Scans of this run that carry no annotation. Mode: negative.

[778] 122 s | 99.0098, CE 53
99.010 (100), 55.019 (42), 71.014 (19), 64.882 (16)

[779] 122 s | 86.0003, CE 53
86.000 (100), 75.659 (13), 70.842 (12), 69.664 (11), 67.582 (11), 57.388 (10)

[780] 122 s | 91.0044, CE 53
89.062 (100), 89.014 (95), 53.012 (69)

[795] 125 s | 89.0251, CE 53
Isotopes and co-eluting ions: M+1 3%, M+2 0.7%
89.025 (100), 71.014 (2), 87.009 (2)

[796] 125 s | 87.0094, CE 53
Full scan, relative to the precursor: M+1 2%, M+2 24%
87.009 (100), 71.649 (24), 65.667 (23), 56.017 (21), 76.781 (21), 53.319 (21), 59.014 (19), 53.800 (19)

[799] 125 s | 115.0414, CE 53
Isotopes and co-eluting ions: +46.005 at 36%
78.664 (100), 76.966 (82), 60.907 (75)

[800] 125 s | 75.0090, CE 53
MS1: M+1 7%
75.009 (100), 69.660 (10)

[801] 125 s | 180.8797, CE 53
57.976 (100), 116.936 (16), 180.879 (13), 59.971 (7), 126.868 (7)

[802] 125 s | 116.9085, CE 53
73.030 (100), 55.019 (7), 99.010 (5)

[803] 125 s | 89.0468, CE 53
71.014 (100), 87.009 (65)

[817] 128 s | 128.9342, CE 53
84.944 (100), 112.055 (77)

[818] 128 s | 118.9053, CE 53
61.625 (100), 73.030 (95), 115.601 (91), 102.462 (86), 61.732 (75), 66.156 (75), 53.590 (74)

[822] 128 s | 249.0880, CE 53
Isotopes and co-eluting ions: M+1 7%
249.088 (100), 120.047 (64), 187.088 (61), 79.958 (31), 231.077 (27), 80.966 (24), 121.008 (18), 154.856 (17), 58.933 (15)

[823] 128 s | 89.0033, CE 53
71.014 (100), 87.009 (75)

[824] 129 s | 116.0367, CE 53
74.025 (100), 111.054 (8), 116.037 (8), 51.925 (6)

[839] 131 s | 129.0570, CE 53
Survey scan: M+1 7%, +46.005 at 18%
129.057 (100), 81.653 (86), 69.675 (81), 76.988 (81), 53.539 (63)

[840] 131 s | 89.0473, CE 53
71.014 (100), 87.009 (57)

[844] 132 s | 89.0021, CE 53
71.014 (100), 87.009 (61)

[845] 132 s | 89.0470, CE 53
71.014 (100), 87.009 (64)

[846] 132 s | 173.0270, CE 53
101.006 (100), 115.022 (78), 173.027 (69), 93.035 (68), 91.974 (65), 76.965 (33), 81.035 (33), 85.105 (29)

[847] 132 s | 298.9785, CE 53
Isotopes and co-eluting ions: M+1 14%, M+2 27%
101.041 (100), 183.046 (84), 298.979 (74), 79.958 (36), 80.966 (36), 109.880 (18), 271.983 (18), 96.911 (16)

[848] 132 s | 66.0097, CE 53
66.010 (100), 51.542 (3), 55.027 (3), 64.081 (3), 61.157 (3), 63.875 (3)

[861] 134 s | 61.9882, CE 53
61.988 (100)

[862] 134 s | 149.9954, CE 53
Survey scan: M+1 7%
149.996 (100), 57.909 (62), 99.116 (62), 62.900 (56)

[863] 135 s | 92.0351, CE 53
92.035 (100), 69.365 (13), 65.116 (12)

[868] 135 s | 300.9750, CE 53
101.041 (100), 300.974 (51), 79.958 (46), 183.047 (45), 165.130 (22), 79.913 (19)

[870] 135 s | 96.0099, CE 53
68.014 (100), 50.003 (39), 73.645 (21), 54.886 (21)

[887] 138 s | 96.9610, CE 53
96.961 (100), 79.958 (29), 83.188 (1)

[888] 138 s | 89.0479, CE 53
71.014 (100), 87.009 (77)

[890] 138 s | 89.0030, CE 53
71.014 (100), 87.009 (70)

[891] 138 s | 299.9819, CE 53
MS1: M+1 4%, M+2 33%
102.044 (100), 184.049 (77), 79.958 (76), 101.041 (65), 299.982 (64), 80.966 (37), 91.974 (19), 261.929 (16), 100.971 (15), 154.042 (15)

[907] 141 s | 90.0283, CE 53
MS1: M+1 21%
90.028 (100), 72.017 (3), 60.131 (1)

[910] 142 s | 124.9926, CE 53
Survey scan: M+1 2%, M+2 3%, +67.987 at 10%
96.961 (100), 124.993 (27), 79.958 (27)

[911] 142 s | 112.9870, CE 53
68.996 (100), 96.601 (9), 67.600 (8), 74.922 (7)

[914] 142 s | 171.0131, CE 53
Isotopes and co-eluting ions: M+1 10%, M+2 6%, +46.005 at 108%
79.958 (100), 171.013 (70), 107.051 (19), 65.024 (4)

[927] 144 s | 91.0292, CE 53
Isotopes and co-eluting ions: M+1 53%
91.029 (100), 73.456 (6), 71.618 (6), 56.795 (5), 59.306 (5)

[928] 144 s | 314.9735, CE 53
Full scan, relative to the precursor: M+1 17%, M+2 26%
79.958 (100), 87.928 (85), 83.153 (84), 115.189 (78), 112.570 (76), 55.139 (58)

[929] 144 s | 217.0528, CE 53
119.052 (100), 115.022 (27), 137.062 (16), 187.043 (9), 217.052 (8), 79.958 (8), 93.036 (5), 71.014 (3)

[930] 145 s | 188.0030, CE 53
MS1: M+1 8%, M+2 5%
108.047 (100), 79.958 (93), 188.003 (34), 107.039 (20), 116.052 (3)

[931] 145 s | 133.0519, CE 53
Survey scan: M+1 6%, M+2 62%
99.927 (100), 89.025 (56), 107.051 (29), 87.984 (22), 67.898 (19)

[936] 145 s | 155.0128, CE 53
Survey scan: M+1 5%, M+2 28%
68.692 (100), 74.111 (95), 125.868 (91), 55.063 (90), 65.531 (74)

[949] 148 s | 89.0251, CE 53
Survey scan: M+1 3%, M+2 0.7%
89.025 (100), 71.014 (3), 87.009 (2)

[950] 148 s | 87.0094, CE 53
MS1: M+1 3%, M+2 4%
87.009 (100), 59.014 (12), 52.230 (6), 60.368 (6)

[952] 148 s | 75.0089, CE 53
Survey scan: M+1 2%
75.009 (100), 73.367 (5), 59.108 (5), 53.425 (5), 63.175 (5), 50.944 (5), 63.288 (4), 63.153 (4)

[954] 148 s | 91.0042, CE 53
60.916 (100)

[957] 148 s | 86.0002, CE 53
86.000 (100), 70.053 (20), 58.503 (18), 58.228 (15), 50.515 (15)

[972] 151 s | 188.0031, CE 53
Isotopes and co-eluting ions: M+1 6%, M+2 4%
79.958 (100), 109.050 (95), 115.922 (18), 108.042 (17), 91.976 (16), 109.043 (12), 80.958 (10), 73.999 (4)

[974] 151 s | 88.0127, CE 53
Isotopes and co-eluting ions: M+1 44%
88.013 (100), 56.232 (78), 68.890 (77), 82.358 (74), 78.583 (72), 54.780 (70), 85.409 (69), 51.343 (68)

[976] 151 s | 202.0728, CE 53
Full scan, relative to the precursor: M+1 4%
102.057 (100), 73.030 (86), 91.975 (61), 114.094 (58)

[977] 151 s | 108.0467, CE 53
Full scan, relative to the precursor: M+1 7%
108.047 (100), 56.199 (24), 57.316 (20)

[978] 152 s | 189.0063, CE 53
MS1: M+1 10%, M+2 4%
108.047 (100), 81.954 (91), 107.039 (29), 91.976 (14), 110.051 (12), 95.065 (10)

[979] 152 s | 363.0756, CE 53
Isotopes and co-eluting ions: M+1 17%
79.958 (100), 363.076 (61), 80.966 (28), 167.035 (25), 227.269 (20), 139.042 (18), 125.090 (18), 172.841 (18), 65.965 (17), 82.099 (16)

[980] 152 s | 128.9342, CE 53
84.944 (100), 60.969 (93), 60.300 (92), 100.502 (90), 56.378 (76)

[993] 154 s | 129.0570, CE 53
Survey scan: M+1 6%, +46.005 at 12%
84.944 (100), 116.599 (37), 116.876 (33), 65.757 (32), 52.984 (30), 60.193 (30)

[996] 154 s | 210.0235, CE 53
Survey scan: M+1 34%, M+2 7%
79.958 (100), 130.068 (81), 210.024 (47), 80.965 (6), 76.042 (4)

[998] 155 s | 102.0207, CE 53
91.973 (100), 76.534 (96), 61.786 (90)

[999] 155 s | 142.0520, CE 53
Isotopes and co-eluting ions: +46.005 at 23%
142.052 (100), 98.026 (51), 91.973 (49), 139.822 (21)

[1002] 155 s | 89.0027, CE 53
71.014 (100), 87.009 (75)

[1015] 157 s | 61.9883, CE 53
61.988 (100)

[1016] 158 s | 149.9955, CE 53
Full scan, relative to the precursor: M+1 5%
149.995 (100), 91.976 (65), 98.947 (52), 84.896 (51)

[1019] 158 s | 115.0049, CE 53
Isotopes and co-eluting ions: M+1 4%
71.014 (100), 91.977 (89), 91.972 (43), 100.919 (39)

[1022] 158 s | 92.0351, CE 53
92.035 (100), 50.187 (14), 71.629 (12), 86.447 (12)

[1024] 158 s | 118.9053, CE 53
75.009 (100), 56.796 (91), 53.877 (88), 53.821 (86)

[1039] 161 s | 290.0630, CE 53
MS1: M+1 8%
61.988 (100), 91.974 (23), 146.815 (17), 144.863 (14)

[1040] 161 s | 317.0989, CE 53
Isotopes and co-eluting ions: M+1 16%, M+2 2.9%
91.977 (100), 274.342 (68), 89.025 (61), 170.870 (57), 120.005 (51)

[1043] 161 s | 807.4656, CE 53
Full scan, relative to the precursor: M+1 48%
579.391 (100), 403.358 (84), 91.973 (41), 71.014 (29), 358.913 (23), 219.172 (22), 768.000 (21), 238.263 (19), 545.416 (19), 87.988 (16)

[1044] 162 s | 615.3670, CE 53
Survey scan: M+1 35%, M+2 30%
579.388 (100), 403.359 (63), 91.976 (59), 183.133 (31), 126.880 (28), 76.029 (24), 54.993 (21)

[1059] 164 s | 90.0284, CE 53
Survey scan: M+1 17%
90.028 (100), 58.823 (1), 68.712 (1), 58.545 (1), 50.181 (1), 51.577 (1)

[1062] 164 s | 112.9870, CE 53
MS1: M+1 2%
68.996 (100), 112.987 (5), 60.063 (4), 71.918 (4), 106.124 (4), 60.927 (4)

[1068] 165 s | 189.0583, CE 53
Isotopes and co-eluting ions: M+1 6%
189.058 (100), 115.023 (57), 117.038 (40), 71.014 (32), 89.025 (23), 115.923 (15), 129.021 (13), 109.031 (12), 160.034 (9), 87.959 (7)

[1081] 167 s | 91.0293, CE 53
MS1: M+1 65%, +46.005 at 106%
91.029 (100), 61.757 (10), 50.860 (7)

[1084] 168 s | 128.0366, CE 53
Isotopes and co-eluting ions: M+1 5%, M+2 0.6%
128.037 (100), 82.030 (2), 84.046 (1), 91.978 (1)

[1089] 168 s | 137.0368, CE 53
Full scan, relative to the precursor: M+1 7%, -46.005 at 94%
94.031 (100), 137.037 (55), 93.036 (19), 119.026 (7), 115.046 (4), 53.009 (4)

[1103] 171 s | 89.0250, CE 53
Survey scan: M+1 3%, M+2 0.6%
89.025 (100), 87.009 (2), 71.014 (2)

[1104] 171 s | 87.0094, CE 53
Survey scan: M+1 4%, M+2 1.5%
87.009 (100), 59.014 (6), 83.080 (4), 52.934 (3)

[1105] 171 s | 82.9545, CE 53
82.955 (100), 66.959 (14), 50.964 (1)

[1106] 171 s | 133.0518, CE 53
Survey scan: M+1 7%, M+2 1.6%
133.052 (100), 71.014 (32), 72.993 (22), 89.025 (16), 87.046 (15), 87.009 (14), 75.009 (12), 69.035 (12), 57.034 (8)

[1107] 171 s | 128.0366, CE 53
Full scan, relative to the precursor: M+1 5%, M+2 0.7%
84.944 (100), 91.972 (59), 54.990 (50), 60.037 (48), 53.919 (43)

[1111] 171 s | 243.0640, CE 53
119.052 (100), 163.041 (23), 93.035 (8)

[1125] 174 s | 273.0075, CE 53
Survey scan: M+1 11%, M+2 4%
134.039 (100), 178.028 (75), 193.052 (72), 133.031 (50), 195.057 (23), 149.062 (17), 98.957 (17), 180.033 (14), 137.026 (10), 81.954 (8)

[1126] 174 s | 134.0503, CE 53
134.050 (100), 87.041 (9), 101.119 (6), 59.037 (5)

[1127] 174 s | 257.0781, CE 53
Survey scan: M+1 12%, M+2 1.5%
128.037 (100), 125.284 (10), 166.604 (10), 135.690 (10), 80.522 (10), 106.525 (9), 58.958 (8), 95.965 (8), 52.823 (8), 61.557 (8)

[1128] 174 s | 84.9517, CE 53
84.952 (100), 68.956 (15), 52.961 (1)

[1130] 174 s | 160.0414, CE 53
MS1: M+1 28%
160.042 (100), 116.052 (5), 91.973 (5), 118.032 (5), 92.051 (3), 97.903 (3), 58.030 (3), 110.889 (2), 59.070 (2)

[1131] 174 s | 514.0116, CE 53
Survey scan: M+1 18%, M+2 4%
193.051 (100), 160.042 (67), 134.039 (55), 273.008 (31), 178.028 (23), 133.031 (17), 435.237 (17), 176.217 (14)

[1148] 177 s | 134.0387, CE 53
87.041 (100), 82.382 (91), 100.412 (86), 84.690 (75), 55.650 (63)

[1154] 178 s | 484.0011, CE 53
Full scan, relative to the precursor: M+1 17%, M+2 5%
119.052 (100), 163.041 (32), 160.041 (24), 94.946 (10), 119.873 (10)

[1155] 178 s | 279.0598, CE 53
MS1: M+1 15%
128.037 (100), 279.059 (24), 246.196 (6), 262.908 (5), 96.961 (5), 73.949 (4), 54.997 (4)

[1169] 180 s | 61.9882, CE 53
61.988 (100)

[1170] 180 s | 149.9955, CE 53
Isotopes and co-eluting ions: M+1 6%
91.975 (100), 149.996 (90), 106.006 (86), 84.892 (57)

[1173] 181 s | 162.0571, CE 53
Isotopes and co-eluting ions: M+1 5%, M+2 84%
162.058 (100), 160.041 (92), 144.048 (12), 120.047 (12)

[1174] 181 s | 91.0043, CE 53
60.398 (100)

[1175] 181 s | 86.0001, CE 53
86.000 (100), 58.586 (14), 77.224 (13), 84.357 (13)

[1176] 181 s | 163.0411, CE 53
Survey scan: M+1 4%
120.055 (100), 72.063 (37)

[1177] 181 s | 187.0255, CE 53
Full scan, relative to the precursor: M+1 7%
115.022 (100), 125.026 (77), 187.027 (36), 91.975 (31), 99.047 (27), 161.853 (24)

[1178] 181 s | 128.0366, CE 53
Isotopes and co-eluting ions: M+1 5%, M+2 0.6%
84.037 (100), 120.516 (99), 124.128 (95), 112.302 (94), 113.022 (91), 75.656 (85), 107.824 (85), 51.101 (76)

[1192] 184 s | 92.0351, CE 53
92.035 (100), 73.286 (17), 68.229 (12)

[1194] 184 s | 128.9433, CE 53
128.943 (100), 79.958 (53), 84.874 (8), 66.084 (7)

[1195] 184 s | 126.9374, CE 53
82.946 (100), 106.477 (64), 59.786 (62), 64.754 (61), 60.307 (56)

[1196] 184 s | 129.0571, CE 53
79.958 (100), 84.944 (33), 91.976 (21), 126.925 (18), 95.006 (17)

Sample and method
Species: Rattus norvegicus
MS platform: Thermo Q Exactive Orbitrap
Material: serum
Time: 3 weeks treatment
Treatment: vehicle (saline)
Health: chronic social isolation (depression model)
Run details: group: Chronic social isolation; chromatography: HILIC; SeQuant ZIC-HILIC (150 x 2.1mm,5um)
Data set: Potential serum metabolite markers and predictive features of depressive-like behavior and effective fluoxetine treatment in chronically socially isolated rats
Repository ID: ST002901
